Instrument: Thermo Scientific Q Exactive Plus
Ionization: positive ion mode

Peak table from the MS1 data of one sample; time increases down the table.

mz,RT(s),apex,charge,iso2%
174.128,853,7.0e5,-,-
421.794,853,4.8e5,-,-
336.274,853,4.7e5,-,-
776.571,854,3.1e6,1,-
453.839,854,2.2e6,2,-
464.830,854,1.9e6,2,-
511.403,854,1.1e6,-,-
646.415,854,9.5e5,-,-
623.954,854,8.6e5,-,-
184.985,854,6.9e5,-,-
122.096,854,6.7e5,-,-
540.446,854,2.2e6,1,-
448.337,854,2.0e6,1,-
533.344,854,1.0e6,-,-
445.327,854,5.2e5,2,-
652.455,854,5.2e5,2,-
676.773,854,4.4e5,-,-
602.756,854,4.3e5,-,-
721.632,855,2.4e6,1,-
906.670,855,2.0e6,1,15
405.300,855,1.8e6,-,-
526.394,855,1.6e6,1,-
501.354,855,1.5e6,1,-
743.615,855,1.2e6,1,-
461.362,855,1.2e6,1,59
601.439,855,1.1e6,2,-
737.501,855,1.0e6,-,-
602.388,855,9.2e5,-,-
558.401,855,6.6e5,2,-
443.351,855,6.1e5,-,-
693.474,856,1.6e6,1,-
536.389,856,1.5e6,2,-
467.377,856,1.2e6,-,-
832.598,856,8.5e5,-,-
623.452,856,8.5e5,-,-
482.404,856,8.4e5,-,-
471.328,856,8.3e5,-,-
89.058,856,5.5e5,-,-
489.317,856,5.4e5,-,-
878.639,856,5.1e5,-,-
904.655,856,4.6e5,1,-
85.100,857,1.9e6,-,-
834.613,857,1.2e6,1,-
448.838,857,8.9e5,-,-
97.425,857,5.8e5,-,-
573.072,857,4.4e5,3,-
111.020,858,3.8e6,-,-
649.449,858,2.3e6,1,-
85.102,858,8.2e5,-,-
608.428,858,6.6e5,-,-
136.021,858,6.2e5,-,-
586.415,858,5.7e5,2,-
111.522,858,4.6e5,-,-
436.341,858,4.4e5,-,-
605.422,858,3.8e6,1,-
482.368,858,2.7e6,1,-
514.376,858,2.6e6,2,-
427.356,858,1.8e6,1,-
788.535,858,1.7e6,1,-
579.426,858,1.3e6,2,-
593.332,858,1.1e6,-,-
438.378,858,7.3e5,-,-
490.425,858,7.2e5,1,-
583.441,858,7.1e5,-,-
485.359,858,5.9e5,-,-
441.297,858,5.5e5,-,-
790.587,859,2.4e6,1,-
461.345,859,2.0e6,2,-
515.355,859,1.9e6,-,-
408.368,859,1.4e6,-,-
452.831,859,6.3e5,2,-
335.258,859,6.2e5,-,-
228.232,860,2.3e6,-,-
557.413,860,1.2e6,2,-
539.415,860,1.1e6,-,-
142.159,860,7.2e5,-,-
463.823,860,5.4e5,2,-
584.472,860,4.8e5,-,-
495.388,861,2.0e6,-,-
438.342,861,1.9e6,1,-
564.403,861,6.3e5,2,-
570.421,861,1.7e6,-,-
540.445,861,6.9e5,-,-
734.468,861,6.8e5,1,-
472.828,861,6.7e5,-,-
922.666,861,6.2e5,-,-
341.266,862,2.7e6,1,-
496.420,862,1.4e6,-,-
535.399,862,1.3e6,2,-
300.289,862,1.2e6,-,-
542.389,862,7.2e5,2,-
543.721,862,5.0e5,3,-
427.302,863,3.7e6,1,18
450.814,863,1.3e6,2,-
878.638,863,1.3e6,1,-
439.824,863,9.0e5,-,-
470.311,863,7.2e5,-,-
129.987,863,7.0e5,-,-
450.378,863,6.4e5,-,-
691.447,863,4.3e5,-,-
